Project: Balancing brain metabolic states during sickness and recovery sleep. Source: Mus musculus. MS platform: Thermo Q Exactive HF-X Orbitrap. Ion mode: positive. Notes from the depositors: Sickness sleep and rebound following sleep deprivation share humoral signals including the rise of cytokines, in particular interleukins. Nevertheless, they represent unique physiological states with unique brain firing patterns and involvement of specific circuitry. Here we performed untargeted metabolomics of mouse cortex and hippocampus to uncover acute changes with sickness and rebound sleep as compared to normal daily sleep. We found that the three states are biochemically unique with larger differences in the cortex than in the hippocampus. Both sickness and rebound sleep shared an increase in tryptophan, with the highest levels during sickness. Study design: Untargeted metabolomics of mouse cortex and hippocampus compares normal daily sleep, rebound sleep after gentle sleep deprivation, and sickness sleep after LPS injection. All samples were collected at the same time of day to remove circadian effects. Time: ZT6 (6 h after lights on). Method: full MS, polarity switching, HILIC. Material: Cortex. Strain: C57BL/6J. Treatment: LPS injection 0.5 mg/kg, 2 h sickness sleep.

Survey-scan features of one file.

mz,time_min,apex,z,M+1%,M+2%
98.0712,3.87,4.9e6,-,-,-
269.1011,3.87,3.6e6,-,-,-
140.0818,3.87,3.2e6,-,-,-
141.0658,3.87,3.2e6,-,-,-
101.0709,3.87,2.5e6,-,-,-
73.0760,3.87,2.4e6,-,-,-
112.0868,3.87,2.0e6,-,-,-
113.0708,3.87,1.8e6,-,-,-
84.0556,3.87,1.6e6,-,-,-
137.0821,3.87,1.4e6,-,-,-
97.0760,3.87,1.3e6,-,-,-
122.0712,3.87,1.3e6,-,-,-
110.0712,3.87,1.3e6,-,-,-
95.0603,3.87,1.0e6,-,-,-
152.0817,3.87,8.8e5,-,-,-
128.0818,3.87,8.1e5,-,-,-
125.0822,3.87,8.0e5,-,-,-
151.0979,3.87,7.2e5,-,-,-
154.0975,3.87,6.8e5,-,-,-
87.0552,3.87,6.8e5,-,-,-
163.0977,3.87,6.7e5,-,-,-
126.0661,3.87,6.0e5,-,-,-
167.0927,3.87,5.7e5,-,-,-
149.0822,3.87,5.7e5,-,-,-
127.0865,3.87,5.5e5,-,-,-
164.0931,3.87,5.5e5,-,-,-
117.0658,3.87,5.4e5,-,-,-
156.0767,3.87,5.4e5,-,-,-
155.0926,3.87,5.1e5,-,-,-
206.1031,3.87,4.7e5,-,-,-
175.0974,3.87,4.2e5,-,-,-
159.0763,3.87,4.0e5,-,-,-
139.0978,3.87,3.9e5,-,-,-
130.0975,3.87,3.7e5,-,-,-
178.1086,3.87,3.7e5,-,-,-
108.0555,3.87,3.5e5,-,-,-
176.0929,3.87,3.4e5,-,-,-
241.0581,3.89,3.1e5,-,-,-
67.2754,3.91,4.4e5,-,-,-
87.0916,3.91,3.7e5,-,-,-
67.0247,3.93,4.4e6,-,-,-
85.0760,3.93,2.5e6,-,-,-
126.1025,3.93,4.8e5,-,-,-
163.0753,3.93,3.6e5,-,-,-
489.3974,3.93,3.4e5,-,-,-
268.1364,3.95,1.6e6,1,16,-
139.0502,3.95,1.5e6,-,-,-
67.2757,3.95,6.5e5,-,-,-
235.1692,3.95,2.7e5,-,-,-
141.0658,3.97,5.5e6,1,7,-
194.0845,3.97,5.0e6,-,-,-
268.0674,3.97,3.1e6,-,-,-
121.0283,3.97,2.7e5,-,-,-
293.1038,3.99,4.7e5,-,-,-
268.0736,3.99,4.2e5,-,-,-
257.1127,3.99,3.1e5,-,-,-
902.8158,3.99,2.8e5,-,-,-
196.0802,3.99,2.7e5,-,-,-
111.0804,4.01,3.2e5,-,-,-
371.0809,4.01,3.1e5,-,-,-
268.0927,4.02,4.4e6,-,-,-
268.1171,4.02,2.9e6,-,-,-
290.0858,4.02,7.8e5,-,-,-
212.0872,4.02,3.5e5,-,-,-
272.5980,4.02,3.4e5,-,-,-
332.1852,4.02,3.4e5,-,-,-
186.1488,4.02,3.1e5,-,-,-
390.0877,4.04,1.2e6,-,-,-
107.0702,4.04,6.7e5,-,-,-
212.0695,4.04,3.6e5,-,-,-
160.1332,4.04,3.0e5,-,-,-
85.0760,4.06,4.7e6,-,-,-
83.0603,4.06,2.4e6,-,-,-
543.1856,4.06,1.2e6,-,-,-
67.2755,4.06,9.2e5,-,-,-
269.3847,4.06,8.7e5,-,-,-
266.8318,4.06,7.8e5,-,-,-
461.1806,4.06,6.8e5,-,-,-
212.0890,4.06,4.9e5,-,-,-
155.1066,4.06,4.0e5,-,-,-
149.1172,4.06,4.0e5,-,-,-
542.1896,4.06,4.0e5,-,-,-
137.0588,4.08,3.1e6,1,5,-
119.0352,4.08,1.9e6,-,-,-
67.2758,4.08,7.1e5,-,-,-
339.3447,4.08,4.3e5,-,-,-
468.1164,4.08,3.2e5,-,-,-
331.0016,4.08,2.9e5,-,-,-
268.1105,4.10,6.0e6,1,9,77
268.1396,4.10,4.4e6,1,10,-
268.1147,4.10,2.2e6,-,-,-
272.0962,4.10,1.2e6,-,-,-
268.0794,4.10,9.1e5,-,-,-
268.1302,4.10,8.6e5,-,-,-
214.0990,4.10,5.6e5,-,-,-
169.1223,4.10,4.4e5,-,-,-
271.5980,4.10,4.1e5,-,-,-
178.0715,4.10,4.0e5,-,-,-
212.1202,4.10,3.9e5,-,-,-
450.0546,4.10,3.3e5,-,-,-
294.1001,4.12,2.0e6,-,-,-
268.0879,4.12,1.1e6,-,-,-
268.1218,4.12,8.0e5,-,-,-
544.1892,4.12,3.5e5,-,-,-
268.0247,4.14,5.7e5,-,-,-
268.1565,4.14,4.4e5,-,-,-
320.2428,4.14,3.3e5,-,-,-
197.1536,4.14,2.8e5,-,-,-
268.0660,4.15,2.6e6,1,10,-
212.1008,4.15,5.0e5,-,-,-
268.1435,4.15,4.5e5,-,-,-
268.1692,4.15,3.6e5,-,-,-
112.0505,4.15,2.9e5,-,-,-
67.0253,4.17,5.3e6,-,-,-
372.0773,4.17,1.1e6,-,-,-
268.1814,4.17,3.7e5,-,-,-
135.1015,4.19,3.4e6,-,-,-
67.0247,4.21,5.1e6,-,-,-
125.0709,4.21,3.8e6,-,-,-
179.0484,4.21,4.7e5,-,-,-
389.0915,4.21,4.5e5,-,-,-
191.0854,4.21,4.1e5,-,-,-
289.2480,4.21,3.7e5,-,-,-
153.1273,4.21,2.9e5,-,-,-
194.0845,4.23,4.7e6,-,-,-
136.0754,4.25,4.6e5,-,-,-
104.0705,4.27,5.7e6,-,-,-
268.1366,4.27,1.2e6,-,-,-
212.0986,4.27,9.5e5,-,-,-
136.0656,4.27,6.9e5,-,-,-
212.1018,4.27,4.7e5,-,-,-
276.1801,4.27,3.4e5,-,-,-
212.0901,4.27,3.1e5,-,-,-
118.0498,4.27,2.7e5,-,-,-
584.1956,4.29,3.2e5,-,-,-
154.1073,4.30,3.2e6,-,-,-
114.0758,4.30,4.1e5,-,-,-
71.0491,4.32,7.7e5,-,-,-
199.0365,4.32,7.6e5,-,-,-
258.1696,4.32,4.9e5,-,-,-
117.0909,4.32,2.7e5,-,-,-
67.0253,4.34,1.8e6,-,-,-
115.0631,4.34,6.2e5,-,-,-
368.1367,4.34,5.6e5,-,-,-
212.1210,4.34,2.8e5,-,-,-
317.0992,4.36,5.2e6,1,8,3
125.0709,4.36,4.2e6,-,-,-
412.1627,4.36,1.8e6,1,14,-
411.1663,4.36,3.5e5,-,-,-
331.2222,4.36,3.5e5,-,-,-
283.1396,4.36,3.1e5,-,-,-
98.0712,4.40,4.0e6,-,-,-
112.0869,4.40,1.7e6,-,-,-
140.0818,4.40,1.5e6,-,-,-
110.0713,4.40,1.4e6,-,-,-
122.0712,4.40,1.3e6,-,-,-
97.0760,4.40,8.6e5,-,-,-
125.0821,4.40,7.4e5,-,-,-
136.0869,4.40,7.1e5,-,-,-
138.0661,4.40,5.7e5,-,-,-
152.0818,4.40,5.2e5,-,-,-
109.0760,4.40,3.1e5,-,-,-
281.1398,4.42,4.5e6,-,-,-
114.0567,4.42,4.2e5,-,-,-
210.1143,4.42,4.1e5,-,-,-
135.1015,4.44,3.1e6,-,-,-
237.1138,4.44,2.0e6,1,9,-
236.1174,4.44,4.4e5,-,-,-
257.0844,4.44,3.2e5,-,-,-
254.1403,4.46,3.2e6,-,-,-
137.0931,4.46,7.9e5,-,-,-
125.0709,4.47,3.9e6,-,-,-
253.1438,4.47,7.7e5,-,-,-
259.0957,4.47,3.7e5,-,-,-
219.1033,4.47,3.0e5,-,-,-
140.0818,4.49,4.0e6,-,-,-
112.0869,4.49,3.7e6,-,-,-
122.0712,4.49,3.0e6,-,-,-
110.0713,4.49,3.0e6,-,-,-
97.0760,4.49,2.1e6,-,-,-
113.0709,4.49,1.9e6,-,-,-
84.0556,4.49,1.7e6,-,-,-
136.0870,4.49,1.6e6,-,-,-
217.1191,4.49,1.5e6,-,-,-
152.0818,4.49,1.4e6,-,-,-
123.0665,4.49,1.3e6,-,-,-
163.0977,4.49,1.3e6,-,-,-
149.0822,4.49,1.2e6,-,-,-
125.0822,4.49,1.2e6,-,-,-
95.0604,4.49,1.1e6,-,-,-
126.0662,4.49,1.1e6,-,-,-
138.0661,4.49,1.1e6,-,-,-
137.0932,4.49,1.0e6,-,-,-
99.0552,4.49,9.2e5,-,-,-
167.0920,4.49,8.6e5,-,-,-
176.0928,4.49,8.4e5,-,-,-
195.0877,4.49,8.3e5,-,-,-
115.0865,4.49,8.3e5,-,-,-
137.0673,4.49,8.2e5,-,-,-
137.0713,4.49,6.5e5,-,-,-
